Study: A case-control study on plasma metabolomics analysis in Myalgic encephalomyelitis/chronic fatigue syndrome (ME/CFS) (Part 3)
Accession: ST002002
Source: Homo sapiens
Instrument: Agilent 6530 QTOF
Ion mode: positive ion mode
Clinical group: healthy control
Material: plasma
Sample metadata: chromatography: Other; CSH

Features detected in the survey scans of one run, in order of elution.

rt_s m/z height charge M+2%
822 135.081 3.9e3 - -
822 272.263 3.9e3 - -
822 226.209 3.1e3 - -
822 136.069 3.0e3 - -
822 302.145 2.9e3 - -
822 224.130 2.6e3 - -
823 242.121 5.8e3 - -
823 367.263 2.8e3 - -
824 241.217 3.5e3 - -
824 162.114 3.4e3 - -
826 178.121 8.0e3 - -
826 137.066 2.4e3 - -
826 226.211 3.7e3 - -
826 276.197 3.7e3 - -
826 324.203 2.4e3 - -
827 272.257 3.8e3 - -
827 380.282 3.6e3 - -
827 139.121 3.1e3 - -
827 152.062 3.0e3 - -
827 140.077 3.0e3 - -
827 241.220 2.8e3 - -
829 218.123 3.3e3 - -
829 222.120 2.7e3 - -
830 222.112 3.5e3 - -
830 184.985 2.4e3 - -
830 237.174 2.5e3 - -
831 301.143 5.5e3 - -
831 206.088 3.0e3 - -
832 145.089 2.5e3 - -
833 196.130 2.6e3 - -
833 350.253 4.3e3 - -
833 218.123 3.0e3 - -
834 256.174 4.6e3 - -
834 391.286 2.9e3 - -
836 231.137 2.8e3 - -
836 214.090 4.5e3 - -
